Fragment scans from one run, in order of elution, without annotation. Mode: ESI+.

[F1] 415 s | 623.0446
#Product m/z  I(rel) [%]
121.015  5
314.213  6
315.218  6
317.205  9
318.199  6
319.224  100
320.228  17
321.240  31
322.243  7
323.216  5
323.256  16
324.222  4
326.185  19
326.685  9
327.185  7
327.686  4
329.193  4
353.955  6
393.974  8
413.977  4
415.970  12
455.984  12
475.993  12
477.988  19
540.003  56
541.006  11
558.014  21

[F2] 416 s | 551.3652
#Product m/z  I(rel) [%]
137.009  46
153.002  36
171.013  18
205.108  22
209.052  20
221.096  21
254.137  25
256.303  20
263.144  63
272.149  24
279.155  24
317.206  17
317.674  17
326.186  64
326.687  38
327.183  31
390.216  17
391.186  22
398.234  96
398.308  17
398.732  100
399.233  24
401.695  18
537.300  49
537.388  93
548.387  20
549.296  40
549.380  18

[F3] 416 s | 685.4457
#Product m/z  I(rel) [%]
213.007  4
263.097  4
281.106  7
319.222  4
326.186  19
326.686  8
327.186  4
345.157  6
363.221  10
365.200  14
381.181  12
381.242  12
382.242  5
383.213  6
383.253  12
385.253  7
399.148  4
405.192  8
683.425  100

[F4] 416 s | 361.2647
#Product m/z  I(rel) [%]
77.005  18
95.016  13
118.998  16
121.014  92
122.015  12
137.008  89
144.998  9
153.003  41
154.001  13
155.018  17
160.940  14
171.014  31
176.935  9
179.001  100
180.001  13
191.179  16
193.016  34
193.053  19
194.997  72
197.013  43
209.012  23
209.047  17
210.989  24
211.028  23
213.007  31
227.024  30
229.001  28
323.241  13

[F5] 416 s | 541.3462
#Product m/z  I(rel) [%]
121.014  10
137.008  6
205.108  8
221.102  4
223.118  7
239.114  4
289.201  11
307.212  21
308.214  6
523.322  5
523.409  7
539.317  100

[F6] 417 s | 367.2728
#Product m/z  I(rel) [%]
121.014  53
137.008  29
153.004  18
155.020  5
171.014  12
178.965  5
179.001  100
180.003  21
180.996  15
192.980  6
194.996  52
195.997  12
197.011  36
198.014  6
199.008  10
205.108  10
210.991  30
213.007  30
214.007  6
214.986  8
221.098  12
223.117  6
229.002  29
230.001  8
230.999  10
239.112  6
263.146  7
326.185  9

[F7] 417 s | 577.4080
#Product m/z  I(rel) [%]
224.989  81
225.987  27
238.968  29
239.005  75
240.007  22
240.982  42
252.984  21
254.999  54
256.002  18
256.977  41
270.996  20
280.160  20
281.171  20
309.082  73
310.081  32
323.099  51
324.099  25
325.079  100
327.090  41
328.094  18
339.093  48
341.106  29
393.177  40
394.179  17
409.173  49
410.170  17
410.780  17
411.184  28

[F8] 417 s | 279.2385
#Product m/z  I(rel) [%]
65.039  7
69.069  13
79.054  26
81.033  7
81.070  11
83.049  9
85.028  26
91.053  14
93.069  17
95.049  62
95.084  20
96.054  7
105.070  7
107.085  18
109.064  10
109.102  20
123.080  16
124.054  12
124.114  7
125.058  8
132.964  9
135.117  11
137.096  13
149.023  100
150.026  15
151.112  10
267.004  7
279.236  18

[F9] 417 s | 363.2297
#Product m/z  I(rel) [%]
73.047  5
77.006  8
121.014  28
137.008  15
153.003  9
155.019  7
171.016  8
178.964  5
179.001  100
180.001  14
180.999  4
192.981  11
193.018  22
193.051  7
194.996  50
195.997  8
196.975  4
197.011  33
198.991  4
209.012  10
209.047  6
210.992  21
211.027  14
213.007  30
227.024  6
229.001  31
247.009  6

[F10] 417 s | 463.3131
#Product m/z  I(rel) [%]
81.072  41
95.086  38
121.013  39
137.010  56
153.005  46
167.057  64
179.002  68
179.052  35
180.982  43
189.046  35
194.996  80
213.004  56
221.102  38
225.045  57
229.002  48
263.147  68
281.055  57
301.166  100
314.211  88
323.222  47
326.187  81
326.682  44
345.161  40
363.164  56
381.182  71
411.272  53
426.296  35
461.315  38

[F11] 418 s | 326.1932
#Product m/z  I(rel) [%]
77.006  96
95.016  21
101.042  7
121.014  100
137.008  72
146.006  8
153.003  37
154.005  8
155.018  11
170.044  7
171.014  24
179.046  9
188.053  14
203.084  10
205.108  19
212.091  8
221.097  31
223.118  16
230.101  15
239.112  8
245.132  13
254.137  11
263.142  36
264.140  7
272.145  10
289.200  7
307.213  10
309.259  7

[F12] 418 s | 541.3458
#Product m/z  I(rel) [%]
121.013  5
137.009  4
205.108  9
223.119  6
289.203  9
307.212  16
523.321  5
523.411  4
539.318  100

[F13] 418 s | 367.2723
#Product m/z  I(rel) [%]
121.014  38
122.013  8
137.008  25
139.007  5
144.998  4
146.008  5
153.004  18
171.012  6
178.963  5
179.001  100
180.003  17
180.997  17
192.981  9
194.996  42
195.998  12
197.011  34
198.012  6
205.107  8
210.991  23
213.006  19
214.987  8
223.117  8
229.001  26
247.011  5
263.143  10
307.210  5
326.182  9

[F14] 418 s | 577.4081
#Product m/z  I(rel) [%]
224.989  89
225.990  21
238.967  33
239.005  74
240.984  88
252.984  20
254.998  56
256.978  36
257.012  23
270.996  35
280.160  35
281.169  20
309.083  100
310.084  42
319.225  28
323.098  49
325.077  85
326.079  24
327.089  42
339.091  48
341.105  29
393.174  59
409.173  67
410.278  22
411.185  44
477.274  25
495.281  22
575.377  28

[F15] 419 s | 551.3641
#Product m/z  I(rel) [%]
137.009  49
153.005  39
171.014  22
194.994  18
199.094  17
209.051  16
221.101  19
239.112  43
244.131  17
254.138  22
263.141  46
264.143  33
307.213  25
326.187  98
326.686  33
335.690  21
386.259  15
393.293  34
398.234  100
398.739  41
399.235  49
399.732  17
425.213  16
488.395  23
537.387  62
548.370  19
549.252  18
549.400  18

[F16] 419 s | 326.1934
#Product m/z  I(rel) [%]
77.006  77
95.016  14
121.014  100
137.009  65
146.007  8
153.003  29
154.005  6
155.019  10
161.037  7
171.014  20
179.049  10
182.999  5
188.053  9
203.085  5
205.107  16
212.090  7
221.098  21
222.095  5
223.119  14
230.100  11
239.115  11
245.132  8
254.137  8
263.142  28
264.140  6
289.202  6
307.211  8
309.261  6

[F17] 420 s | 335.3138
#Product m/z  I(rel) [%]
69.044  34
82.054  12
105.021  15
120.994  13
121.014  60
122.014  24
123.010  100
124.011  29
137.009  47
137.071  12
138.010  22
139.006  41
140.006  15
149.044  12
153.004  26
155.002  32
173.013  20
174.955  12
176.935  13
192.966  14
238.969  27
239.003  23
252.983  22
253.984  13
254.962  12
256.981  23
270.998  22
333.290  38

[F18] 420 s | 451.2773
#Product m/z  I(rel) [%]
121.013  19
163.072  20
164.988  28
179.001  100
180.001  15
180.996  18
190.931  18
194.996  59
195.997  26
197.012  36
206.922  14
208.938  11
210.993  20
213.005  14
214.986  15
218.934  17
226.948  24
229.000  21
244.959  10
245.131  11
249.077  17
263.095  10
275.022  24
311.043  11
311.182  22
321.168  30
345.161  16
363.171  16

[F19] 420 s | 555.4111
#Product m/z  I(rel) [%]
121.014  9
137.009  12
153.005  8
171.014  9
205.107  9
223.119  5
239.115  8
263.143  8
264.141  5
289.201  7
307.212  12
326.687  7
393.296  14
394.296  8
398.731  7
399.231  5
401.195  5
509.338  5
537.301  5
537.390  26
538.395  12
539.313  8
539.389  8
540.395  5
552.355  29
553.297  100
553.368  40

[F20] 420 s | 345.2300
#Product m/z  I(rel) [%]
77.006  59
95.016  15
121.014  88
137.008  68
153.004  32
171.014  22
179.049  11
188.053  9
203.084  16
205.108  38
221.097  44
223.119  35
230.102  17
239.112  20
245.132  36
254.137  34
263.142  100
264.140  17
272.148  28
289.200  14
292.138  10
307.214  16
317.180  10
326.185  100
326.685  39
327.183  25
327.270  15
335.190  13

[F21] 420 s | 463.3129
#Product m/z  I(rel) [%]
137.010  41
149.044  39
153.001  31
171.014  26
179.002  64
192.981  24
194.996  51
197.010  42
200.096  34
207.031  24
213.005  33
221.097  68
223.066  25
225.043  32
254.138  31
263.144  67
281.049  61
299.059  55
301.167  39
313.204  28
314.210  22
323.220  33
326.186  100
363.166  27
381.178  64
425.288  37
443.295  24
461.325  24

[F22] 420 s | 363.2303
#Product m/z  I(rel) [%]
118.996  7
121.014  37
137.009  23
153.004  11
155.019  5
171.016  11
178.963  6
179.001  100
180.001  12
180.997  5
192.980  8
193.017  14
193.055  5
194.996  56
195.997  6
196.978  7
197.012  33
209.012  7
210.992  25
211.028  13
213.007  28
227.024  7
229.001  36
247.013  5

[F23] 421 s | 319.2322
#Product m/z  I(rel) [%]
67.053  6
95.087  7
105.020  62
106.019  6
118.998  52
121.014  100
122.993  10
132.966  7
135.029  12
137.008  79
138.010  9
139.006  16
149.010  6
149.046  15
151.022  7
153.002  38
153.027  7
154.005  5
155.020  19
158.005  6
167.018  20
167.056  10
168.100  7
169.025  6
171.014  23
185.029  8
210.975  5
270.993  5

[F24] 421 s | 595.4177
#Product m/z  I(rel) [%]
164.986  5
179.001  28
194.996  12
197.011  10
210.990  7
213.010  5
229.001  6
239.003  4
249.079  14
263.095  11
265.081  4
267.091  10
281.105  12
283.084  7
309.081  6
319.222  5
325.078  6
326.185  6
339.093  4
351.183  5
409.175  6
433.297  100
434.300  38
435.297  17
436.299  4

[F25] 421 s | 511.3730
#Product m/z  I(rel) [%]
121.015  17
137.009  59
153.008  16
171.014  18
194.995  22
221.092  16
224.953  28
225.953  16
238.099  24
238.966  55
239.008  23
240.946  42
242.966  16
254.963  28
256.976  43
257.983  16
274.990  18
309.045  17
325.043  18
336.214  39
336.714  26
345.221  56
345.721  16
346.718  32
381.180  28
508.331  100
508.545  18
509.340  49

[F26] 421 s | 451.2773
#Product m/z  I(rel) [%]
153.005  15
164.985  40
179.002  100
180.001  23
180.995  31
190.926  14
194.996  48
195.994  14
196.992  25
197.011  38
198.992  14
208.937  17
210.988  29
211.987  18
213.005  39
226.948  17
229.003  24
244.960  12
249.079  22
263.096  13
263.142  18
275.021  14
293.034  16
300.193  12
311.040  15
321.167  13
329.050  18
345.156  14

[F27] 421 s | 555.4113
#Product m/z  I(rel) [%]
69.044  5
121.015  14
137.008  15
153.003  21
171.015  6
205.109  7
221.098  9
223.119  6
224.119  5
239.112  12
261.129  7
263.139  5
307.208  10
326.186  6
329.193  14
330.195  7
393.292  30
394.298  7
399.232  7
537.388  28
538.294  5
538.392  11
539.313  8
539.379  5
552.279  5
552.360  34
553.296  100
553.369  34

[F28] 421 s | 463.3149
#Product m/z  I(rel) [%]
109.103  52
111.041  36
146.005  36
153.003  55
155.068  34
179.001  92
190.951  56
194.994  43
197.013  43
207.032  38
209.009  33
210.994  33
214.981  34
223.066  39
225.044  33
229.003  100
263.142  57
267.000  34
281.049  37
299.060  41
301.164  64
307.204  33
314.209  65
323.212  56
326.186  72
337.165  36
363.168  61
381.177  84

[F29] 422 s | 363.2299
#Product m/z  I(rel) [%]
121.014  29
137.009  21
153.004  7
155.017  4
171.014  5
178.966  4
179.001  100
180.001  10
180.980  5
180.998  5
192.981  7
193.017  18
193.053  8
194.996  56
195.997  5
196.978  5
197.012  25
209.013  5
209.048  7
210.991  27
211.027  9
213.007  27
214.005  4
214.988  5
227.022  8
229.001  29

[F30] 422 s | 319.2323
#Product m/z  I(rel) [%]
95.087  9
104.982  6
105.019  50
106.019  10
118.998  36
121.014  100
122.013  10
123.009  7
137.009  94
138.988  5
139.006  5
149.008  8
149.044  11
151.025  7
153.004  47
155.019  22
156.018  5
158.051  5
167.017  9
171.014  20
172.011  6
176.934  6
185.031  6
190.951  6
192.053  5
254.996  5
270.996  5
317.192  5

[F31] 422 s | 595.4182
#Product m/z  I(rel) [%]
179.001  33
180.002  5
180.981  5
194.996  15
197.011  11
213.006  9
229.000  8
240.984  6
249.079  11
255.001  5
263.096  10
267.089  19
268.091  5
281.106  14
283.083  5
297.099  4
319.225  6
325.078  5
326.183  7
351.178  4
433.297  100
434.299  43
435.296  17
593.364  4

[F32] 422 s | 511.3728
#Product m/z  I(rel) [%]
121.014  16
137.009  37
153.004  31
171.016  23
205.108  19
224.951  39
238.967  62
239.113  29
240.948  35
256.978  40
274.990  21
309.045  34
325.040  19
326.184  24
327.059  21
336.214  45
337.212  25
345.223  73
345.719  36
346.220  24
346.723  19
359.234  18
363.171  21
381.181  18
508.329  100
508.541  27
509.283  18
509.342  75

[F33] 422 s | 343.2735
#Product m/z  I(rel) [%]
77.006  100
79.001  18
79.055  16
95.015  17
95.087  31
109.101  19
116.969  16
118.995  27
121.014  66
135.993  20
137.008  71
153.001  41
154.004  19
155.020  19
160.940  20
163.149  17
164.988  21
171.014  31
174.955  34
176.936  20
178.998  18
190.952  16
192.967  23
203.087  18
212.958  21
221.096  29
226.971  20
245.132  22

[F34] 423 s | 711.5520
#Product m/z  I(rel) [%]
367.263  100
368.266  27
369.272  11
405.192  11
708.508  5
709.517  14

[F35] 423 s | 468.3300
#Product m/z  I(rel) [%]
137.009  44
153.004  37
171.015  27
221.104  39
239.114  41
263.142  15
306.214  12
313.201  11
314.210  100
314.712  46
315.216  24
315.719  16
318.198  34
318.698  13
323.216  73
323.717  20
324.221  25
324.724  13
326.184  71
326.688  36
327.184  17
363.170  11
410.400  16
433.300  21
434.295  11
453.356  10
465.291  24
466.282  14

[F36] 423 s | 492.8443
#Product m/z  I(rel) [%]
263.142  21
272.148  7
326.185  100
326.685  54
327.185  31
327.686  10
328.182  6
335.190  8
335.692  4
490.285  4

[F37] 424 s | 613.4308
#Product m/z  I(rel) [%]
121.014  17
137.009  11
153.004  6
205.108  34
206.109  6
221.103  11
223.118  28
224.120  5
239.114  14
289.201  67
290.203  16
291.200  6
307.212  100
308.214  25
309.211  8
433.297  17
434.299  6

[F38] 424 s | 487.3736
#Product m/z  I(rel) [%]
81.070  6
95.086  10
118.997  11
121.014  30
134.993  7
137.009  100
138.009  13
139.005  9
153.003  63
154.005  9
155.019  19
171.014  38
172.015  6
203.090  10
205.107  7
221.101  27
239.114  39
245.132  6
263.144  22
323.240  11
325.256  8
326.186  21
326.686  10
334.169  8
467.336  21
468.336  7
469.352  18
470.351  6

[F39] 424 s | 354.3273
#Product m/z  I(rel) [%]
61.010  33
75.028  41
77.005  52
85.046  42
97.048  41
98.048  13
99.062  100
101.042  50
111.063  15
113.078  54
115.059  16
117.072  18
118.998  15
121.013  39
137.007  28
139.006  15
153.003  22
190.928  15
208.940  15
218.935  16
238.969  40
239.005  30
240.946  18
252.982  32
254.963  14
254.996  17
256.977  30
270.995  19

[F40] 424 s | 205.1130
#Product m/z  I(rel) [%]
59.031  9
61.011  19
75.027  83
93.038  13
98.957  5
100.937  6
100.968  6
104.983  61
105.982  6
114.951  9
116.932  6
118.998  96
119.998  8
120.994  9
121.013  43
122.014  6
122.992  26
124.991  5
136.955  4
137.008  100
138.007  12
138.987  21
153.005  41
155.019  25
156.021  4
156.997  5
171.015  32
172.014  5

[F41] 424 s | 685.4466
#Product m/z  I(rel) [%]
281.105  11
281.164  5
297.101  6
305.246  7
326.184  47
326.686  23
327.188  15
327.681  7
335.193  8
345.162  6
357.265  8
363.167  7
363.218  23
364.180  5
364.218  6
365.200  25
367.263  5
379.245  8
381.183  11
381.242  10
383.249  9
384.253  6
386.226  5
394.199  6
405.191  14
637.390  6
651.360  7
683.420  100

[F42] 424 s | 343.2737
#Product m/z  I(rel) [%]
77.006  100
81.070  21
95.016  33
95.087  23
100.939  9
114.953  8
117.037  11
118.972  8
121.014  42
132.965  15
137.009  50
146.006  18
153.002  28
155.982  9
160.940  17
171.016  14
174.957  22
175.992  12
179.002  11
179.049  12
182.997  12
188.051  10
190.950  14
192.966  10
208.962  10
221.098  18
245.130  10
263.140  13

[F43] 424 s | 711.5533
#Product m/z  I(rel) [%]
307.212  6
367.263  100
368.266  22
369.270  10
405.192  9
709.518  12

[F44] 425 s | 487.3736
#Product m/z  I(rel) [%]
77.006  6
95.086  8
118.999  12
121.014  27
134.996  7
137.009  100
138.008  9
139.004  7
153.004  68
154.006  6
155.001  8
155.019  15
171.015  41
203.092  8
205.108  9
221.102  30
223.097  6
223.117  6
239.113  40
263.142  19
323.238  11
325.251  6
326.185  20
334.172  6
467.337  22
468.333  8
469.350  17
470.348  7

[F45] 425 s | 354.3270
#Product m/z  I(rel) [%]
61.011  100
70.958  14
73.047  25
75.027  51
77.006  50
79.021  14
85.046  15
95.016  14
97.047  36
99.063  75
101.042  53
111.064  14
113.078  37
115.058  18
117.074  30
118.997  15
121.015  24
123.012  15
135.085  14
137.007  27
147.084  16
153.003  41
238.967  24
239.005  18
240.969  16
252.983  17
254.965  23
270.993  24

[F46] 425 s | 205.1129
#Product m/z  I(rel) [%]
59.032  7
61.011  13
75.026  90
77.025  6
93.037  14
100.936  6
100.973  4
103.004  5
104.982  26
105.981  7
116.972  5
118.947  4
118.998  100
119.999  8
120.995  12
121.015  49
122.011  4
122.992  19
123.992  7
132.963  8
137.009  94
138.989  17
139.006  9
139.987  5
153.004  34
155.018  14
156.997  16
171.015  22

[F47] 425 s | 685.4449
#Product m/z  I(rel) [%]
194.994  7
263.093  9
263.139  7
281.103  8
297.099  5
305.244  9
326.185  46
326.684  17
327.185  11
327.269  6
345.158  7
353.212  5
353.280  8
357.263  7
363.220  19
365.198  22
367.263  7
379.253  5
381.187  9
381.241  15
382.242  5
383.255  9
399.150  7
405.193  11
407.189  5
633.350  6
651.353  6
683.418  100

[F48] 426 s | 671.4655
#Product m/z  I(rel) [%]
137.008  18
153.003  19
171.014  25
326.183  12
326.683  15
329.226  13
338.231  86
338.728  19
339.232  17
345.217  12
346.224  12
347.236  60
347.737  32
348.231  20
364.182  19
365.198  13
365.250  12
366.170  10
367.212  29
367.262  68
368.268  16
369.274  15
385.245  10
421.154  10
433.292  11
637.535  13
668.400  10
669.435  100

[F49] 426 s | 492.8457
#Product m/z  I(rel) [%]
254.138  4
263.144  15
326.185  100
326.686  51
327.185  24
327.685  8
328.184  8
335.191  9
490.281  6

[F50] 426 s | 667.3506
#Product m/z  I(rel) [%]
121.013  15
137.008  15
319.224  46
320.228  15
321.239  85
323.254  23
326.187  13
334.172  24
334.670  13
337.223  18
338.234  63
338.732  58
339.230  23
345.219  19
345.723  13
346.223  17
347.236  63
347.739  31
348.236  20
364.183  18
367.263  100
368.268  33
369.271  25
381.242  14
383.254  14
581.228  17
649.324  17
651.317  17

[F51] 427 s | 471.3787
#Product m/z  I(rel) [%]
97.101  6
118.998  18
121.014  50
134.993  7
137.009  100
138.008  13
139.006  9
153.003  76
155.020  15
171.014  47
173.013  9
179.001  17
194.996  11
203.092  7
205.107  10
221.104  20
239.112  16
263.140  7
318.196  9
318.696  6
319.695  5
321.199  7
345.157  5
363.167  9
381.179  6
433.295  7
469.276  39
469.356  11

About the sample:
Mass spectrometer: maXis
This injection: run type: blank
Data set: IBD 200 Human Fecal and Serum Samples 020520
